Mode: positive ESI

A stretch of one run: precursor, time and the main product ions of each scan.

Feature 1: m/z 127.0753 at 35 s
127.074 = 999, 83.050 = 123, 85.030 = 123, 81.069 = 121, 85.066 = 105, 99.081 = 90, 84.958 = 67, 79.059 = 51

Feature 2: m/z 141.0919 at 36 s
97.066 = 999, 141.090 = 229, 95.087 = 80, 126.025 = 80, 95.050 = 76, 124.038 = 76, 117.037 = 72, 109.034 = 61, 108.015 = 57, 100.071 = 51

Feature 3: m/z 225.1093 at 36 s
225.111 = 999, 160.031 = 84, 206.119 = 84, 127.077 = 79, 183.047 = 71, 209.155 = 71, 86.061 = 68, 150.091 = 68, 138.054 = 65, 212.949 = 63

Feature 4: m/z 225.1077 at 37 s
225.109 = 999, 187.092 = 91, 189.143 = 68, 118.034 = 66, 183.097 = 66, 132.056 = 64, 153.029 = 62, 149.026 = 58, 195.040 = 58, 167.106 = 54

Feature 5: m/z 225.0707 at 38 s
225.075 = 999, 206.080 = 382, 207.140 = 193, 196.070 = 171, 137.028 = 146, 177.046 = 136, 124.079 = 121, 159.049 = 121, 115.081 = 118, 165.046 = 107

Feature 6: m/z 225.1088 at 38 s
225.110 = 999, 207.054 = 82, 206.080 = 77, 126.055 = 68, 122.087 = 67, 187.105 = 65, 165.051 = 59, 159.023 = 51, 145.049 = 49, 160.028 = 49

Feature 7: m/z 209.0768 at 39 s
209.079 = 999, 191.071 = 165, 174.050 = 142, 166.038 = 135, 142.086 = 125, 109.099 = 115, 136.122 = 115, 187.044 = 115, 99.043 = 111, 151.041 = 101

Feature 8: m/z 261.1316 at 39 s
261.131 = 999, 197.124 = 63, 234.068 = 57, 213.048 = 54, 149.098 = 52, 139.045 = 49, 169.086 = 49, 203.065 = 45, 87.059 = 44, 161.066 = 42

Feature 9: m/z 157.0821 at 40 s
157.084 = 999, 141.094 = 230, 97.063 = 137, 139.040 = 125, 113.055 = 85, 118.020 = 85, 146.962 = 77, 95.089 = 70, 81.074 = 65, 139.067 = 65

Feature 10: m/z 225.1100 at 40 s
225.112 = 999, 191.078 = 110, 170.999 = 100, 152.063 = 95, 199.102 = 88, 125.097 = 73, 187.036 = 73, 139.112 = 71, 181.146 = 68, 130.008 = 63

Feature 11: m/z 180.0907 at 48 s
180.091 = 999, 171.085 = 342, 127.049 = 91, 159.067 = 91, 145.010 = 74, 107.088 = 69, 105.032 = 65, 149.071 = 65, 168.072 = 65, 148.035 = 61

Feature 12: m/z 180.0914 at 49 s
180.092 = 999, 171.085 = 819, 143.110 = 185, 118.052 = 145, 158.081 = 110, 91.023 = 83, 126.021 = 83, 144.053 = 83, 165.056 = 83, 127.053 = 75

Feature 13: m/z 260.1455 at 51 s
180.090 = 999, 171.087 = 652, 217.077 = 168, 162.081 = 119, 199.065 = 106, 181.095 = 95, 143.103 = 90, 186.091 = 78, 179.082 = 62, 188.088 = 60

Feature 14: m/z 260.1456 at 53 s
180.090 = 999, 171.086 = 576, 217.074 = 155, 179.080 = 90, 143.110 = 80, 162.081 = 65, 199.068 = 65, 143.087 = 58, 186.126 = 50, 132.098 = 44

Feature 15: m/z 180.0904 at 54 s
171.083 = 999, 180.090 = 966, 127.052 = 253, 162.080 = 139, 109.041 = 120, 144.060 = 102, 129.101 = 100, 168.093 = 94, 118.046 = 90, 163.051 = 80

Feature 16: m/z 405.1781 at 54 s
245.069 = 999, 263.082 = 815, 223.136 = 488, 188.067 = 426, 136.035 = 173, 205.080 = 162, 199.065 = 156, 264.083 = 150, 241.147 = 145, 359.180 = 142

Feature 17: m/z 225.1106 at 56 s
225.112 = 999, 180.089 = 124, 143.035 = 96, 187.095 = 73, 206.081 = 73, 114.098 = 71, 111.083 = 64, 117.074 = 62, 130.080 = 60, 209.115 = 55

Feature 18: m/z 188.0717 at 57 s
188.071 = 999, 146.060 = 615, 144.082 = 187, 118.068 = 161, 145.083 = 117, 118.046 = 113, 143.073 = 107, 173.081 = 86, 142.063 = 68, 179.088 = 62

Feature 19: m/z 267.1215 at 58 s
267.119 = 999, 114.091 = 181, 197.095 = 134, 177.065 = 120, 179.080 = 120, 122.048 = 117, 179.040 = 111, 143.095 = 102, 231.155 = 99, 191.010 = 93

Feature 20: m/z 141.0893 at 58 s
97.066 = 999, 141.091 = 800, 95.085 = 195, 127.052 = 191, 118.046 = 174, 125.099 = 151, 113.090 = 135, 117.040 = 118, 81.069 = 83, 138.039 = 68

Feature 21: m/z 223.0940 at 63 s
223.092 = 999, 207.103 = 166, 200.088 = 150, 145.051 = 142, 145.013 = 137, 186.074 = 129, 142.086 = 117, 175.084 = 117, 189.099 = 112, 147.046 = 104

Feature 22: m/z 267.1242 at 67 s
267.123 = 999, 111.038 = 91, 173.042 = 91, 176.033 = 88, 207.076 = 85, 169.129 = 82, 156.944 = 79, 166.091 = 75, 257.029 = 75, 122.094 = 72

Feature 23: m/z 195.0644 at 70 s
195.063 = 999, 135.040 = 155, 134.096 = 137, 135.081 = 101, 177.102 = 89, 99.041 = 81, 151.105 = 78, 107.075 = 72, 176.964 = 72, 178.934 = 63

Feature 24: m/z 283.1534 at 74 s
283.150 = 999, 257.069 = 155, 281.122 = 141, 114.975 = 120, 172.063 = 103, 178.116 = 103, 185.100 = 93, 231.053 = 89, 131.129 = 86, 145.103 = 86

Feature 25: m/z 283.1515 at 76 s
283.153 = 999, 265.158 = 116, 232.094 = 113, 147.069 = 105, 224.096 = 105, 234.053 = 102, 279.088 = 91, 192.060 = 88, 214.071 = 85, 265.257 = 85

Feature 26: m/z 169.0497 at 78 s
169.052 = 999, 141.056 = 466, 151.075 = 400, 123.082 = 112, 99.042 = 81, 110.030 = 78, 167.034 = 78, 132.082 = 75, 151.022 = 75, 96.085 = 72

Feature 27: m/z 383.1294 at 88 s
223.095 = 999, 224.097 = 472, 181.091 = 236, 183.099 = 211, 225.106 = 136, 125.027 = 118, 220.062 = 112, 112.083 = 109, 340.948 = 93, 214.088 = 81

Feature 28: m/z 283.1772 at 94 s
133.085 = 999, 249.116 = 764, 177.116 = 685, 183.099 = 627, 208.102 = 627, 247.064 = 607, 114.094 = 509, 257.085 = 490, 265.090 = 470, 138.032 = 450

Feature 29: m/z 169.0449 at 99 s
141.053 = 999, 109.030 = 219, 126.029 = 126, 81.035 = 111, 111.008 = 92, 127.037 = 91, 154.024 = 80, 93.033 = 78, 111.045 = 67, 95.083 = 62

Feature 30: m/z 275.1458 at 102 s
275.150 = 999, 273.138 = 131, 213.036 = 106, 99.078 = 97, 241.111 = 94, 85.101 = 91, 217.076 = 91, 223.095 = 91, 195.015 = 82, 114.047 = 79

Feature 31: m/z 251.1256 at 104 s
251.126 = 999, 179.068 = 40, 211.055 = 29, 235.090 = 28, 235.121 = 27, 184.070 = 26, 222.076 = 26, 228.936 = 24, 243.087 = 24, 154.142 = 22

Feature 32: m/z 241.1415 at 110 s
241.142 = 999, 230.077 = 160, 159.118 = 117, 151.038 = 100, 134.106 = 91, 234.990 = 86, 85.065 = 83, 184.037 = 83, 95.086 = 80, 228.087 = 80

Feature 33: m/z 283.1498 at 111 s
283.149 = 999, 281.138 = 182, 262.079 = 135, 182.046 = 129, 167.069 = 126, 179.014 = 126, 236.073 = 116, 249.072 = 104, 239.072 = 97, 140.103 = 94

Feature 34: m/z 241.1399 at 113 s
241.140 = 999, 159.078 = 166, 181.039 = 143, 102.094 = 123, 207.104 = 120, 209.085 = 106, 99.046 = 94, 89.062 = 91, 147.117 = 91, 185.069 = 91

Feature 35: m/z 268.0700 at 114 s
184.109 = 999, 232.061 = 979, 211.105 = 634, 249.057 = 634, 251.076 = 634, 117.023 = 576, 158.998 = 557, 143.073 = 519, 185.083 = 519, 194.049 = 519

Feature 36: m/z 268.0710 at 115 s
199.030 = 999, 239.096 = 958, 193.099 = 897, 162.052 = 734, 231.107 = 714, 187.099 = 693, 125.093 = 632, 139.036 = 632, 181.065 = 632, 197.122 = 632

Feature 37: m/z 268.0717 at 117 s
259.068 = 999, 101.063 = 696, 185.084 = 660, 251.141 = 642, 149.096 = 624, 190.084 = 607, 111.048 = 571, 135.084 = 535, 167.037 = 535, 168.059 = 517

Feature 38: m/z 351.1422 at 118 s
349.184 = 999, 351.142 = 515, 187.077 = 176, 185.081 = 162, 235.103 = 74, 317.112 = 74, 215.058 = 70, 317.070 = 66, 253.054 = 62, 323.117 = 62

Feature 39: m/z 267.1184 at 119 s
267.120 = 999, 208.051 = 119, 250.108 = 103, 157.071 = 85, 239.148 = 83, 213.053 = 80, 182.126 = 75, 200.110 = 72, 209.112 = 72, 181.133 = 67

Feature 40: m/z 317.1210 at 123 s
194.057 = 999, 197.081 = 927, 209.080 = 760, 281.102 = 606, 227.092 = 527, 182.056 = 465, 263.092 = 346, 178.060 = 278, 167.070 = 262, 235.098 = 247

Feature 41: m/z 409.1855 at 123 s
409.185 = 999, 365.151 = 194, 278.158 = 124, 225.112 = 111, 140.083 = 109, 223.099 = 109, 306.159 = 101, 361.022 = 93, 284.134 = 91, 321.121 = 91

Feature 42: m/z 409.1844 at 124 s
409.180 = 999, 223.095 = 150, 189.044 = 130, 365.142 = 125, 276.147 = 81, 88.039 = 72, 313.871 = 69, 391.188 = 67, 241.132 = 65, 251.118 = 65

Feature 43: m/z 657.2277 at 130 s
271.033 = 999, 156.011 = 438, 273.028 = 162, 272.032 = 119, 409.183 = 92, 325.164 = 68, 207.135 = 58, 157.013 = 53, 316.197 = 46, 444.867 = 46

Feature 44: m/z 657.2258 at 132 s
271.033 = 999, 156.011 = 514, 272.035 = 140, 273.037 = 90, 269.135 = 58, 409.186 = 56, 207.134 = 46, 158.003 = 42, 599.987 = 34, 283.150 = 31

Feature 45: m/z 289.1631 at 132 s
289.160 = 999, 270.139 = 101, 181.066 = 97, 207.140 = 89, 281.104 = 84, 206.122 = 63, 231.112 = 58, 158.994 = 48, 174.078 = 48, 199.063 = 46

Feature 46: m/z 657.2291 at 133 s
271.030 = 999, 156.011 = 557, 272.033 = 245, 273.028 = 82, 409.177 = 71, 355.168 = 64, 387.184 = 63, 343.160 = 53, 157.016 = 51, 235.975 = 43

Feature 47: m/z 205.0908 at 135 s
205.090 = 999, 161.066 = 158, 171.072 = 89, 123.079 = 72, 186.044 = 58, 139.051 = 50, 179.108 = 50, 113.036 = 49, 116.991 = 49, 174.071 = 47

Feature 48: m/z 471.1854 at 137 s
471.183 = 999, 283.151 = 184, 281.134 = 145, 469.175 = 96, 469.136 = 84, 267.151 = 72, 468.270 = 62, 155.067 = 56, 411.208 = 56, 183.065 = 53

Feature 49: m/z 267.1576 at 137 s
267.156 = 999, 249.116 = 135, 149.061 = 98, 141.086 = 81, 176.110 = 73, 217.077 = 68, 218.035 = 67, 208.102 = 65, 101.058 = 62, 139.104 = 51

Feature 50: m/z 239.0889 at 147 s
239.091 = 999, 168.074 = 105, 203.109 = 96, 223.167 = 94, 181.089 = 84, 83.084 = 71, 181.130 = 62, 189.104 = 60, 220.107 = 60, 95.049 = 54

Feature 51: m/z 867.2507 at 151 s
285.021 = 999, 156.011 = 452, 287.018 = 385, 249.112 = 182, 286.024 = 133, 267.120 = 95, 250.116 = 53, 605.220 = 47, 157.015 = 35, 158.011 = 29

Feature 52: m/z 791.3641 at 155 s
279.138 = 999, 315.159 = 519, 297.149 = 463, 211.076 = 328, 280.141 = 189, 225.090 = 138, 316.163 = 108, 237.091 = 97, 298.153 = 79, 212.078 = 68

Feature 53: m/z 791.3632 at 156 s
279.138 = 999, 315.160 = 679, 297.147 = 552, 211.074 = 330, 280.141 = 204, 225.092 = 188, 316.162 = 183, 298.152 = 155, 237.097 = 68, 241.084 = 60

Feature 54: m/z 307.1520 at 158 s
307.150 = 999, 289.136 = 76, 141.093 = 62, 191.104 = 58, 206.054 = 53, 305.164 = 53, 215.184 = 52, 274.081 = 51, 213.106 = 48, 120.130 = 45

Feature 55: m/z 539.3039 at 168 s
539.303 = 999, 267.158 = 232, 181.050 = 38, 293.136 = 37, 137.057 = 36, 295.129 = 33, 327.160 = 31, 219.103 = 27, 268.162 = 24, 292.123 = 23

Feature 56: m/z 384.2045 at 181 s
384.204 = 999, 382.194 = 105, 381.696 = 94, 382.216 = 93, 166.093 = 71, 144.078 = 68, 188.105 = 68, 183.100 = 65, 161.095 = 58, 217.018 = 57

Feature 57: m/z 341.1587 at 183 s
170.058 = 999, 169.050 = 950, 341.157 = 378, 155.033 = 231, 171.060 = 193, 339.217 = 189, 339.178 = 146, 153.054 = 119, 123.042 = 102, 305.137 = 96

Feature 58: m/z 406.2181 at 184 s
406.217 = 999, 403.710 = 115, 89.061 = 48, 166.090 = 42, 177.112 = 33, 210.117 = 32, 404.225 = 30, 404.207 = 28, 395.733 = 21, 165.093 = 21

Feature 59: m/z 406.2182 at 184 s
406.217 = 999, 403.713 = 135, 404.216 = 83, 89.063 = 62, 166.092 = 55, 165.132 = 51, 137.061 = 46, 210.116 = 46, 324.107 = 46, 276.158 = 43

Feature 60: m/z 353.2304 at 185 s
353.230 = 999, 351.179 = 422, 351.212 = 380, 335.218 = 71, 257.078 = 58, 351.142 = 47, 333.172 = 39, 336.219 = 35, 237.116 = 29, 177.122 = 28

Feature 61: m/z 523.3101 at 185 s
181.050 = 999, 523.309 = 565, 185.082 = 283, 343.099 = 110, 153.056 = 99, 325.088 = 80, 199.060 = 75, 125.059 = 67, 521.236 = 54, 140.048 = 52

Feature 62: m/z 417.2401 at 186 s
89.060 = 999, 133.085 = 988, 177.114 = 572, 188.104 = 548, 166.089 = 492, 210.117 = 327, 144.073 = 321, 232.126 = 254, 155.103 = 212, 221.139 = 187

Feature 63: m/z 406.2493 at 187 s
133.086 = 999, 89.059 = 626, 177.113 = 526, 102.067 = 274, 199.127 = 254, 155.099 = 196, 221.138 = 147, 80.055 = 136, 146.091 = 135, 124.080 = 134

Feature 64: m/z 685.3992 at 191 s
685.396 = 999, 367.207 = 39, 683.377 = 24, 365.144 = 24, 339.176 = 23, 502.188 = 21, 181.055 = 20, 368.213 = 20, 261.052 = 19, 682.451 = 19

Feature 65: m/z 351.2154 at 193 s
351.214 = 999, 333.202 = 111, 349.201 = 77, 235.096 = 50, 293.176 = 49, 293.141 = 29, 334.203 = 25, 319.100 = 24, 186.019 = 17, 335.182 = 15

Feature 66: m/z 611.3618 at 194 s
611.362 = 999, 609.329 = 67, 365.190 = 40, 251.124 = 34, 184.069 = 32, 351.212 = 31, 609.281 = 29, 119.087 = 27, 297.144 = 27, 441.233 = 27

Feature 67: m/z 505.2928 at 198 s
89.061 = 999, 133.087 = 801, 177.112 = 578, 188.103 = 477, 166.090 = 405, 221.138 = 300, 144.078 = 288, 254.143 = 261, 232.128 = 258, 210.117 = 146

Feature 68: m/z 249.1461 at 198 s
249.148 = 999, 236.099 = 124, 93.069 = 118, 238.108 = 109, 131.085 = 100, 161.093 = 100, 148.110 = 94, 186.075 = 91, 149.094 = 81, 235.007 = 81

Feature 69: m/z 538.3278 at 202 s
133.085 = 999, 89.060 = 680, 177.111 = 620, 155.101 = 349, 221.141 = 293, 247.084 = 265, 199.125 = 245, 278.144 = 190, 535.286 = 147, 243.154 = 140

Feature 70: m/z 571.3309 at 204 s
184.074 = 999, 133.084 = 459, 89.060 = 412, 232.128 = 296, 254.141 = 240, 177.114 = 238, 569.332 = 230, 188.105 = 214, 166.090 = 154, 199.125 = 145

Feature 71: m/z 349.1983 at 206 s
349.199 = 999, 127.074 = 46, 251.118 = 37, 187.096 = 35, 205.089 = 32, 153.051 = 28, 329.210 = 28, 205.126 = 27, 209.115 = 26, 251.022 = 26

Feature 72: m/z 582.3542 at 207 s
133.086 = 999, 177.113 = 847, 89.061 = 764, 155.098 = 519, 221.140 = 507, 199.124 = 503, 582.357 = 224, 146.095 = 210, 579.278 = 199, 102.068 = 159

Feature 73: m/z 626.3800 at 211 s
623.030 = 999, 89.059 = 212, 177.114 = 210, 624.034 = 193, 133.087 = 179, 199.125 = 169, 243.152 = 148, 221.140 = 112, 541.005 = 98, 623.347 = 93

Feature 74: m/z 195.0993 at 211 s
195.100 = 999, 184.077 = 81, 85.062 = 79, 135.039 = 65, 160.047 = 61, 184.099 = 59, 164.054 = 55, 172.981 = 51, 119.070 = 47, 89.058 = 45

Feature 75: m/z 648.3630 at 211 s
648.364 = 999, 645.872 = 171, 303.111 = 133, 221.140 = 131, 646.375 = 126, 89.061 = 117, 177.110 = 109, 645.344 = 92, 365.192 = 79, 637.377 = 62

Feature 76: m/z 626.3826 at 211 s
623.031 = 999, 624.033 = 209, 133.085 = 152, 177.114 = 118, 541.004 = 94, 89.064 = 76, 221.140 = 64, 184.064 = 61, 558.025 = 58, 478.983 = 51

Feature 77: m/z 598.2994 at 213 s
184.074 = 999, 598.297 = 748, 595.363 = 134, 596.365 = 76, 124.999 = 68, 596.319 = 63, 185.077 = 53, 167.071 = 46, 595.301 = 44, 210.118 = 32

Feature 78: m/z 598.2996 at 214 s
598.298 = 999, 184.073 = 912, 595.361 = 191, 185.074 = 82, 596.325 = 64, 125.001 = 60, 177.114 = 29, 89.059 = 26, 133.087 = 25, 283.173 = 24

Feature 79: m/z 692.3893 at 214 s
692.385 = 999, 351.214 = 173, 690.408 = 173, 689.914 = 150, 349.191 = 132, 166.090 = 81, 177.110 = 68, 134.091 = 67, 209.155 = 65, 365.197 = 59

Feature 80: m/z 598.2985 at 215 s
184.074 = 999, 598.299 = 732, 595.363 = 222, 596.306 = 97, 596.354 = 83, 185.080 = 59, 124.998 = 42, 283.171 = 36, 166.064 = 35, 236.133 = 35

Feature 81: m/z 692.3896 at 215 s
692.390 = 999, 133.086 = 239, 177.113 = 228, 689.912 = 152, 221.136 = 149, 690.424 = 137, 265.171 = 120, 689.382 = 115, 681.392 = 109, 351.215 = 107

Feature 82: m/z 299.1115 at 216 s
299.113 = 999, 297.148 = 179, 127.074 = 129, 297.169 = 125, 155.111 = 102, 281.170 = 102, 263.162 = 91, 137.098 = 83, 99.082 = 81, 243.174 = 79

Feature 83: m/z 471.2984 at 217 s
469.202 = 999, 133.085 = 733, 89.060 = 600, 177.114 = 459, 469.261 = 377, 199.126 = 206, 85.066 = 179, 144.075 = 176, 102.068 = 168, 155.099 = 166

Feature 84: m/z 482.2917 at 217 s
133.086 = 999, 89.061 = 695, 166.089 = 549, 177.111 = 508, 188.103 = 412, 146.092 = 406, 479.265 = 379, 144.075 = 320, 80.056 = 244, 137.056 = 216

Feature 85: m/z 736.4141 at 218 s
736.415 = 999, 351.209 = 365, 734.429 = 240, 393.222 = 184, 733.403 = 130, 734.243 = 104, 421.214 = 93, 423.237 = 93, 181.046 = 88, 407.240 = 82

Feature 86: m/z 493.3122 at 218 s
133.085 = 999, 491.265 = 581, 177.111 = 373, 89.059 = 332, 124.079 = 269, 87.045 = 255, 80.055 = 243, 155.100 = 239, 199.125 = 222, 146.091 = 157

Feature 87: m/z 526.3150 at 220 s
523.283 = 999, 523.312 = 871, 133.084 = 829, 177.112 = 800, 224.131 = 687, 166.093 = 680, 195.113 = 680, 89.060 = 602, 223.130 = 496, 188.103 = 489

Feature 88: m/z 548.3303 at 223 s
133.085 = 999, 89.061 = 904, 166.090 = 823, 210.116 = 544, 239.135 = 544, 266.154 = 531, 221.135 = 522, 545.261 = 437, 217.127 = 428, 265.160 = 423

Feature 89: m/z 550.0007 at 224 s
133.085 = 999, 177.114 = 643, 89.059 = 603, 547.299 = 333, 547.249 = 222, 166.090 = 201, 335.186 = 199, 190.118 = 193, 210.119 = 186, 199.125 = 178

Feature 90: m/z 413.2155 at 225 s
413.214 = 999, 411.232 = 207, 133.084 = 64, 155.102 = 60, 411.195 = 60, 157.100 = 55, 244.063 = 55, 257.137 = 55, 334.681 = 55, 343.702 = 55

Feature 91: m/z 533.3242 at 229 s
531.295 = 999, 166.092 = 773, 232.127 = 749, 133.103 = 690, 211.133 = 678, 133.085 = 666, 517.323 = 666, 221.138 = 654, 151.083 = 607, 231.143 = 595

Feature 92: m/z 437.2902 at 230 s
437.287 = 999, 435.270 = 409, 435.240 = 381, 435.205 = 119, 87.043 = 54, 377.224 = 48, 165.084 = 40, 419.258 = 33, 180.071 = 31, 377.194 = 31

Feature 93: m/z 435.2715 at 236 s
435.271 = 999, 433.220 = 265, 433.252 = 238, 401.222 = 76, 227.127 = 71, 417.258 = 66, 245.138 = 63, 432.727 = 44, 213.112 = 42, 121.106 = 39

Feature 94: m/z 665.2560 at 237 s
665.258 = 999, 663.355 = 180, 335.182 = 109, 276.158 = 100, 649.416 = 98, 349.202 = 82, 457.151 = 80, 648.302 = 80, 167.064 = 76, 319.088 = 72

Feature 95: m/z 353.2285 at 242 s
353.229 = 999, 351.216 = 300, 101.063 = 50, 118.000 = 50, 211.143 = 48, 149.134 = 47, 159.036 = 47, 243.103 = 47, 344.686 = 47, 183.100 = 45

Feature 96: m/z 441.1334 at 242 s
423.127 = 999, 156.011 = 966, 285.016 = 604, 439.225 = 543, 130.016 = 367, 441.138 = 313, 424.130 = 307, 287.017 = 301, 157.015 = 285, 425.116 = 276

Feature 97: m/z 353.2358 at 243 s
351.212 = 999, 227.143 = 248, 190.174 = 237, 333.179 = 214, 137.057 = 196, 351.687 = 191, 99.080 = 179, 335.196 = 179, 257.084 = 173, 281.070 = 173

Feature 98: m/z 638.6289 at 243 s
635.378 = 999, 177.112 = 743, 636.382 = 519, 199.132 = 398, 89.061 = 353, 133.089 = 328, 144.075 = 325, 636.347 = 318, 636.860 = 239, 127.077 = 211

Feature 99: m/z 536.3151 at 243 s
536.321 = 999, 533.309 = 524, 534.319 = 411, 533.354 = 166, 225.106 = 146, 379.184 = 136, 363.177 = 133, 517.319 = 127, 335.182 = 125, 491.292 = 119

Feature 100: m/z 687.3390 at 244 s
207.102 = 999, 225.113 = 517, 161.095 = 230, 684.394 = 212, 683.895 = 199, 387.166 = 158, 226.115 = 157, 388.166 = 147, 165.090 = 137, 208.109 = 127

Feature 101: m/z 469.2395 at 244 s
469.240 = 999, 467.263 = 727, 267.119 = 200, 265.139 = 183, 245.137 = 167, 453.119 = 147, 165.090 = 141, 173.097 = 134, 276.162 = 134, 463.064 = 128

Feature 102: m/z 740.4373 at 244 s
184.072 = 999, 740.430 = 296, 738.417 = 130, 419.203 = 123, 538.186 = 121, 389.195 = 110, 435.230 = 108, 737.401 = 108, 427.213 = 101, 169.080 = 94

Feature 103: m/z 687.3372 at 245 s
225.112 = 999, 207.103 = 966, 165.091 = 630, 387.168 = 314, 243.121 = 191, 161.098 = 170, 226.114 = 164, 137.097 = 156, 189.093 = 156, 685.305 = 140

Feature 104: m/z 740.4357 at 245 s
184.073 = 999, 740.438 = 297, 738.424 = 132, 737.434 = 104, 723.411 = 91, 345.693 = 86, 736.969 = 84, 411.222 = 78, 737.380 = 75, 431.222 = 73

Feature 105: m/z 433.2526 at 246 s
245.138 = 999, 433.254 = 691, 227.128 = 651, 415.233 = 458, 125.096 = 208, 397.221 = 173, 189.115 = 149, 171.101 = 98, 246.142 = 95, 416.239 = 86

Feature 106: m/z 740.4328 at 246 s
184.075 = 999, 740.440 = 827, 738.406 = 403, 227.124 = 203, 455.229 = 178, 185.079 = 131, 377.197 = 128, 379.197 = 125, 293.213 = 122, 472.190 = 119

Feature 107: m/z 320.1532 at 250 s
107.048 = 999, 188.079 = 276, 283.169 = 271, 179.071 = 247, 170.067 = 207, 251.094 = 201, 189.128 = 148, 267.095 = 128, 99.084 = 113, 249.081 = 101

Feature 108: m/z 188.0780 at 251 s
133.064 = 999, 179.074 = 946, 147.094 = 911, 170.066 = 841, 145.061 = 596, 161.062 = 543, 107.049 = 526, 144.030 = 526, 188.081 = 526, 164.059 = 508

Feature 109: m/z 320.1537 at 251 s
107.048 = 999, 283.169 = 701, 170.065 = 654, 179.071 = 640, 188.077 = 511, 189.128 = 359, 267.091 = 359, 251.101 = 203, 284.176 = 203, 108.051 = 169

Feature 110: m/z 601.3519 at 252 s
283.169 = 999, 107.049 = 369, 284.171 = 243, 189.128 = 203, 108.053 = 37, 190.132 = 31, 599.298 = 30, 133.063 = 28, 89.059 = 24, 227.129 = 23

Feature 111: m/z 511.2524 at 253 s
511.253 = 999, 509.250 = 147, 509.304 = 142, 267.121 = 114, 508.288 = 90, 123.047 = 75, 150.096 = 70, 153.092 = 67, 267.148 = 65, 491.288 = 62

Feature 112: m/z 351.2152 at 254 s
351.214 = 999, 349.201 = 191, 292.175 = 53, 333.217 = 53, 149.096 = 49, 209.117 = 47, 281.061 = 47, 340.658 = 44, 202.089 = 42, 265.947 = 41

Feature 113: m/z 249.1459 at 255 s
249.147 = 999, 231.135 = 133, 227.025 = 77, 99.081 = 74, 191.107 = 71, 124.035 = 62, 125.090 = 62, 176.078 = 62, 230.127 = 62, 185.095 = 57

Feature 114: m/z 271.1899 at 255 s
271.188 = 999, 213.164 = 155, 253.213 = 97, 83.084 = 94, 177.167 = 94, 254.113 = 92, 119.043 = 89, 194.111 = 89, 199.103 = 89, 137.121 = 86

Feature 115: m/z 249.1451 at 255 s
165.087 = 999, 121.063 = 979, 208.107 = 859, 180.095 = 839, 189.105 = 779, 117.094 = 760, 155.066 = 679, 229.074 = 660, 143.108 = 640, 208.010 = 640

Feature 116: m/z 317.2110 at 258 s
317.214 = 999, 299.203 = 151, 159.105 = 136, 182.107 = 117, 271.207 = 110, 189.126 = 102, 211.158 = 102, 195.117 = 93, 123.115 = 87, 253.203 = 84

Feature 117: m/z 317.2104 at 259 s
317.214 = 999, 315.153 = 219, 271.204 = 193, 143.106 = 190, 155.087 = 190, 149.094 = 173, 123.115 = 150, 253.197 = 150, 272.219 = 150, 315.182 = 150

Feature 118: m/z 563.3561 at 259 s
563.350 = 999, 561.338 = 651, 561.274 = 400, 560.300 = 194, 560.980 = 173, 561.235 = 154, 115.075 = 151, 179.110 = 116, 279.159 = 116, 232.102 = 114
